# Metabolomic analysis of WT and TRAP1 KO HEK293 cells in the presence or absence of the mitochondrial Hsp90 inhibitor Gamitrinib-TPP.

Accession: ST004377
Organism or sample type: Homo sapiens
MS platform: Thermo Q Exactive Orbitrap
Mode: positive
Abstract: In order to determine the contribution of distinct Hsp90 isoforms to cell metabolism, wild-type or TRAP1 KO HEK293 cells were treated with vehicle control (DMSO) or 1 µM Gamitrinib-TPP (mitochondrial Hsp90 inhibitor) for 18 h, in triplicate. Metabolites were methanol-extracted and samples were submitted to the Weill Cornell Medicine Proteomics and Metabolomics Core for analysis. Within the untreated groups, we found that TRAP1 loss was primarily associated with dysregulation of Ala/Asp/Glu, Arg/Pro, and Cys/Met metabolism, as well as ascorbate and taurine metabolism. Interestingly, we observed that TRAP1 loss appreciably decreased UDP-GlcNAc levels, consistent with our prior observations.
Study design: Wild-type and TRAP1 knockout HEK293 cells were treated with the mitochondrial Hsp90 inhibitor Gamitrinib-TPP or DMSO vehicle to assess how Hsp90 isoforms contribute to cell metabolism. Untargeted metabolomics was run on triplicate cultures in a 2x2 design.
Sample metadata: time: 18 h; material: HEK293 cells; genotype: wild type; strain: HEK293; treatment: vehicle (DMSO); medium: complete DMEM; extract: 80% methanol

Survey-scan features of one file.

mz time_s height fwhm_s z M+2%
95.060 252 5.4e5 140 - -
81.045 253 1.5e6 13 - -
83.060 256 1.8e6 16 - -
134.060 260 4.0e5 7 - -
152.071 261 1.6e6 21 - -
83.060 262 2.0e6 4 - -
81.045 262 1.5e6 5 - -
170.081 264 1.5e7 22 1 1
134.060 264 4.1e5 12 1 -
83.060 265 2.0e6 28 - -
81.045 274 1.5e6 27 - -
168.066 274 4.1e5 21 1 -
83.060 292 1.7e6 15 - -
246.170 301 4.8e6 27 1 1
247.167 303 2.6e5 180 - -
83.060 308 1.6e6 15 - -
83.060 328 1.8e6 8 - -
130.159 328 6.7e5 266 - -
232.154 336 1.2e7 17 1 1
83.060 337 2.0e6 11 - -
81.045 337 1.5e6 39 - -
136.062 344 9.2e5 21 1 -
136.048 360 6.3e5 16 1 -
114.066 362 5.7e6 16 1 -
227.125 362 2.6e5 12 1 -
139.050 374 3.1e5 14 1 -
83.060 377 2.3e6 5 - -
83.060 381 2.7e6 6 - -
218.139 383 5.3e7 15 1 1
81.045 383 1.3e6 21 - -
240.120 383 8.8e5 15 1 -
125.071 383 5.9e5 10 - -
130.159 383 5.8e5 9 - -
83.060 384 2.5e6 8 - -
158.118 384 1.1e6 15 1 -
81.045 386 1.3e6 13 - -
95.060 392 4.3e5 304 - -
128.954 393 7.6e5 128 - -
81.045 401 1.1e6 15 - -
178.086 409 4.9e5 19 1 -
83.060 410 1.3e6 9 - -
144.102 417 2.8e5 17 1 -
125.071 420 6.4e5 58 - -
130.159 420 6.0e5 53 - -
88.076 420 3.0e5 26 - -
83.060 422 2.1e6 6 - -
166.079 422 3.2e5 10 - -
166.086 425 4.8e7 15 1 -
120.081 425 3.1e6 15 1 -
262.165 425 5.5e5 16 1 -
207.113 425 3.3e5 13 1 -
104.071 425 3.0e5 33 1 -
190.086 425 2.6e5 14 1 -
210.050 426 1.7e6 16 1 -
81.045 426 1.2e6 29 - -
397.111 426 3.1e5 13 1 -
166.079 427 3.0e5 9 - -
104.071 431 3.7e5 29 - -
86.096 435 4.0e6 7 1 -
132.107 435 5.7e5 15 - -
132.102 437 7.6e7 15 1 -
133.105 437 5.2e6 15 1 1
83.060 437 2.3e6 22 - -
173.128 437 7.3e5 14 1 -
204.113 437 3.2e5 14 - -
130.086 438 3.0e5 20 1 15
204.123 439 4.1e7 14 1 1
132.106 439 5.5e5 14 - -
226.105 439 5.0e5 14 1 -
81.045 441 1.2e6 5 - -
255.119 441 2.8e5 16 1 -
133.099 441 2.6e5 9 1 -
242.100 442 3.1e6 11 1 1
291.070 442 3.7e5 14 1 -
220.118 443 6.1e6 12 1 1
137.046 443 4.0e5 20 - -
186.112 443 3.6e5 16 1 -
264.082 444 5.1e5 14 1 -
176.139 444 5.1e5 15 1 -
118.086 446 2.2e7 16 1 -
140.068 446 2.1e6 13 1 -
119.090 446 1.2e6 16 1 -
130.159 446 5.6e5 21 - -
156.042 446 3.7e5 14 1 8
83.060 449 2.1e6 14 - -
86.096 456 4.6e6 5 1 -
198.087 456 1.0e6 13 1 -
132.096 457 5.1e5 13 1 4
132.102 460 7.3e7 14 1 -
133.105 460 5.1e6 14 1 -
86.096 460 4.8e6 11 1 -
176.066 460 1.2e6 16 1 -
165.051 461 1.9e6 129 - -
130.159 461 5.8e5 86 - -
171.076 461 5.2e5 11 1 -
248.149 462 3.2e5 14 1 -
162.076 465 7.0e5 14 1 -
178.086 476 4.7e5 14 1 -
81.045 479 1.1e6 18 - -
205.097 480 4.0e6 17 1 1
249.061 480 3.7e5 17 1 -
159.092 480 2.8e5 17 - -
188.071 482 2.0e6 17 1 -
83.060 483 1.5e6 14 - -
294.154 483 4.1e5 17 1 -
150.058 484 1.7e7 14 1 5
141.066 484 7.0e5 14 1 -
133.032 485 2.1e6 14 1 4
151.062 485 9.2e5 14 1 6
194.022 485 5.6e5 14 1 5
104.053 485 3.3e5 14 - -
83.060 490 1.3e6 16 - -
135.003 492 5.7e5 17 - -
222.005 502 3.7e5 57 1 -
128.953 503 8.1e5 26 1 -
193.118 510 1.9e6 12 1 -
104.992 511 5.6e5 200 1 -
162.050 511 4.5e5 13 1 -
118.086 516 2.1e7 16 1 -
119.089 516 1.3e6 15 1 -
72.081 516 1.2e6 16 1 -
124.087 516 8.1e5 7 - -
116.066 516 5.3e5 9 - -
81.045 519 9.9e5 41 - -
116.071 520 8.2e7 15 1 -
160.034 520 1.3e6 17 1 -
117.074 521 4.8e6 15 1 1
170.092 521 1.8e6 18 - -
70.065 521 1.1e6 15 1 -
325.038 521 7.9e5 14 1 -
303.056 521 3.9e5 14 - -
215.040 521 2.8e5 16 1 -
174.014 523 9.5e5 18 1 8
116.066 523 4.9e5 15 - -
116.067 523 3.6e5 7 - -
124.087 525 8.8e5 23 - -
141.066 525 4.8e5 16 1 -
104.071 530 4.3e5 90 1 -
128.953 539 7.6e5 17 - -
104.992 539 5.1e5 75 - -
222.005 542 3.6e5 53 1 -
165.051 544 2.1e6 93 1 15
181.028 544 2.0e6 198 1 -
222.055 544 1.2e6 166 1 -
124.087 544 8.0e5 5 - -
206.077 546 1.1e6 199 1 17
184.094 547 5.0e5 15 1 -
162.105 547 4.7e5 7 - -
225.072 547 3.5e5 110 - -
183.061 547 2.7e5 41 - -
192.024 548 8.5e5 16 1 -
162.112 549 6.5e7 15 1 1
160.133 550 3.4e6 14 1 1
83.060 550 2.1e6 12 - -
241.049 550 4.1e5 113 1 -
105.042 552 1.1e6 305 - -
182.081 553 1.3e7 18 1 -
146.118 553 1.1e7 15 1 -
136.076 553 1.6e6 16 1 -
74.060 553 2.7e5 138 - -
165.054 554 1.3e6 16 1 -
139.050 554 1.3e6 14 - -
226.045 554 9.9e5 18 1 -
81.045 554 9.9e5 47 - -
147.121 554 8.3e5 15 1 -
144.102 554 6.3e5 15 1 10
116.071 554 5.6e5 5 - -
132.102 555 8.5e5 56 - -
122.081 555 6.2e5 4 - -
146.165 562 6.0e5 160 1 -
116.071 566 7.5e5 17 - -
104.107 567 2.0e6 7 - -
170.092 570 6.2e5 13 - -
122.081 571 9.1e6 24 1 -
104.107 571 3.4e6 4 - -
104.071 571 7.8e5 18 - -
123.084 571 6.6e5 22 - -
128.953 572 1.1e6 47 - -
104.107 579 5.8e6 11 1 -
105.110 583 3.3e5 25 1 -
104.107 584 5.9e6 16 1 -
104.071 590 1.1e6 22 1 -
166.053 592 1.4e6 12 1 4
188.035 593 8.2e5 12 1 4
203.053 595 1.1e6 17 1 1
244.079 597 3.0e5 16 1 -
132.067 598 2.1e6 15 - -
263.061 598 3.3e5 24 1 16
114.091 600 1.9e6 113 - -
133.074 601 2.4e6 6 - -
132.071 605 2.7e6 11 - -
120.066 605 5.8e5 5 - -
176.041 606 9.9e5 13 - -
158.165 608 3.4e5 105 - -
249.156 608 3.2e5 17 - -
132.071 609 2.8e6 12 - -
132.068 609 1.0e6 13 - -
177.075 609 4.6e5 17 - -
307.110 609 3.5e5 13 - -
195.085 609 2.6e5 16 - -
133.074 611 4.0e6 10 1 -
132.081 611 3.7e6 18 - -
285.128 611 3.4e6 12 1 -
90.055 611 2.5e6 4 - -
258.110 611 2.0e6 15 1 -
280.092 611 1.7e6 13 1 -
416.197 611 7.4e5 10 1 -
102.055 611 7.3e5 5 - -
136.048 612 5.7e6 18 1 -
83.060 612 1.9e6 5 - -
158.154 612 1.2e6 165 - -
155.056 612 2.7e5 17 - -
263.146 613 2.4e7 14 1 1
154.059 613 2.2e7 18 1 -
170.032 613 4.2e6 17 - -
118.086 613 1.0e6 18 - -
264.143 613 4.6e5 12 - -
295.099 613 3.3e5 12 - -
172.031 613 3.2e5 17 - -
132.077 614 4.2e8 21 1 -
133.080 614 1.9e7 21 1 1
90.055 614 5.9e6 8 - -
114.066 614 4.3e5 19 - -
260.135 615 5.0e5 11 - -
87.079 615 2.9e5 17 - -
102.055 618 1.7e6 13 1 -
110.071 618 7.2e5 5 - -
120.066 619 2.7e7 14 1 -
74.060 619 1.1e6 18 - -
234.077 619 6.4e5 13 1 -
305.069 619 4.5e5 10 - -
164.029 620 1.8e6 13 1 -
203.052 620 6.2e5 10 - -
391.101 620 5.4e5 11 - -
194.033 620 4.7e5 10 - -
200.041 620 4.2e5 12 - -
291.021 620 2.8e5 10 - -
156.069 620 2.7e5 13 - -
129.066 621 1.7e7 13 1 1
90.055 621 8.5e6 7 1 1
178.059 621 6.6e6 10 1 -
83.060 621 2.2e6 49 - -
105.042 621 8.8e5 21 - -
269.039 621 4.7e5 11 1 -
110.027 622 1.1e6 5 - -
156.070 622 5.4e5 11 - -
247.058 624 7.4e5 12 1 -
157.074 624 7.1e5 8 1 -
156.077 625 7.3e7 16 1 -
110.071 625 1.7e6 16 1 2
90.055 626 7.4e6 11 - -
143.048 627 4.6e5 5 - -
156.082 627 3.9e5 16 - -
322.106 629 2.9e5 16 1 -
110.027 631 4.1e6 10 - -
157.074 631 5.5e5 8 - -
146.092 632 1.3e6 13 - -
265.111 633 3.6e6 33 1 6
84.044 633 1.7e6 4 - -
349.117 633 9.6e5 6 1 -
124.087 633 9.4e5 131 - -
126.017 633 3.6e5 14 - -
144.048 633 2.7e5 29 - -
110.027 635 8.1e6 6 1 4
148.004 635 2.1e6 18 1 5
523.048 635 9.6e5 9 1 12
398.033 635 7.6e5 15 1 14
304.100 635 7.6e5 18 1 -
235.041 635 5.4e5 11 - -
229.118 635 3.8e5 26 - -
273.018 635 3.0e5 14 - -
545.030 635 2.9e5 14 - -
126.026 635 2.9e5 13 - -
264.108 635 2.8e5 8 - -
92.016 635 2.7e5 11 - -
282.118 636 6.2e6 9 1 2
167.048 636 3.0e6 15 - -
251.036 636 1.8e6 12 1 12
143.049 636 1.7e6 14 - -
252.108 636 1.0e6 9 - -
127.021 636 3.7e5 13 - -
501.067 636 2.9e5 7 - -
126.022 637 4.7e7 14 1 5
420.015 637 5.2e5 20 - -
147.068 638 1.9e6 16 - -
147.089 638 9.2e5 9 - -
338.050 638 7.7e5 18 - -
147.062 638 7.2e5 13 - -
340.047 638 6.5e5 16 - -
773.076 638 5.6e5 12 - -
336.053 638 4.9e5 15 - -
130.061 638 4.1e5 25 - -
785.077 638 3.6e5 11 - -
795.059 638 3.3e5 13 1 49
713.066 639 3.3e6 16 1 79
179.041 639 3.5e5 16 - -
147.099 639 3.2e5 20 - -
499.056 639 2.8e5 13 - -
721.054 639 2.7e5 11 - -
147.123 639 2.7e5 13 - -
709.072 640 1.5e6 15 1 -
147.064 640 9.8e5 15 - -
251.123 640 5.9e5 15 - -
446.053 640 3.9e5 15 - -
130.040 640 3.7e5 15 - -
444.056 640 3.2e5 16 - -
130.033 640 2.8e5 9 - -
147.070 642 6.1e6 9 - -
711.069 642 2.9e6 18 1 -
717.060 642 1.6e6 15 - -
719.057 642 6.8e5 16 - -
522.120 642 6.1e5 9 - -
380.112 642 3.8e5 14 - -
707.075 642 3.8e5 18 - -
342.044 642 3.6e5 14 - -
85.048 642 3.5e5 19 - -
272.091 642 3.4e5 11 - -
177.043 642 3.1e5 16 - -
794.130 642 3.1e5 6 - -
122.071 642 2.8e5 24 - -
131.053 643 2.0e7 19 - -
147.082 643 7.5e6 18 1 99
147.081 643 6.8e6 15 1 109
130.055 643 3.1e6 18 - -
130.054 643 2.9e6 15 - -
147.084 643 2.7e6 18 1 39
86.096 643 2.5e6 8 - -
147.066 643 1.5e6 8 - -
130.056 643 1.1e6 18 - -
130.042 643 7.5e5 13 - -
544.102 643 4.5e5 8 - -
441.997 643 2.9e5 12 - -
171.076 644 2.5e7 19 1 -
101.071 644 4.9e6 11 - -
225.054 644 1.7e6 15 - -
81.045 644 1.1e6 81 - -
365.105 644 6.1e5 20 - -
441.070 644 5.3e5 12 - -
130.059 644 4.2e5 18 - -
419.087 644 4.1e5 13 - -
102.128 644 3.8e5 248 - -
448.050 644 3.1e5 12 - -
294.073 644 2.8e5 12 - -
543.174 644 2.6e5 7 - -
147.076 645 9.5e8 19 1 1
148.073 645 7.4e6 19 - -
130.050 646 3.8e8 19 1 1
84.044 646 8.7e6 15 - -
86.096 646 3.3e6 5 - -
293.145 646 2.7e6 12 1 -
131.047 646 1.3e6 19 - -
565.157 646 4.1e5 9 - -
358.164 646 4.0e5 15 - -
169.986 647 1.1e6 32 - -
361.182 647 5.6e5 15 1 -
185.960 647 2.9e5 21 - -
75.031 647 2.7e5 5 - -
169.058 649 4.3e7 13 1 1
151.047 649 2.1e6 13 - -
152.031 649 1.5e6 11 - -
316.055 649 1.0e6 12 - -
149.077 649 3.5e5 16 - -
316.982 649 2.8e5 11 - -
185.032 650 6.6e6 14 1 8
130.045 650 2.3e6 13 - -
315.127 650 2.3e6 12 - -
337.109 650 1.1e6 9 1 -
147.094 650 6.1e5 16 - -
506.087 650 3.2e5 8 - -
132.077 651 5.4e7 5 1 -
207.014 651 6.6e5 9 - -
338.037 651 5.6e5 9 - -
178.059 651 4.6e5 13 - -
136.062 651 4.1e5 106 - -
147.123 651 4.0e5 9 - -
258.110 651 3.1e5 5 - -
170.058 652 8.1e6 11 1 -
212.095 652 4.6e6 28 1 5
86.096 652 3.5e6 5 1 -
147.071 652 3.1e6 6 - -
359.091 652 8.8e5 9 1 -
130.159 652 6.7e5 594 - -
527.142 652 3.5e5 9 - -
316.126 652 3.0e5 12 - -
76.039 653 4.4e6 4 1 -
191.040 653 4.2e6 12 1 -
248.035 653 1.3e6 9 - -
155.042 653 1.2e6 5 1 -
125.071 653 7.6e5 222 - -
192.039 653 4.4e5 10 - -
291.118 653 3.9e5 22 - -
158.165 653 3.0e5 91 - -
104.071 654 2.1e6 9 1 -
318.129 654 1.2e6 12 1 -
234.077 654 4.1e5 14 - -
100.112 654 2.8e5 22 - -
248.999 654 2.7e5 6 - -
133.061 656 8.2e6 13 1 1
76.039 656 6.8e6 6 1 -
118.086 656 3.8e6 18 1 -
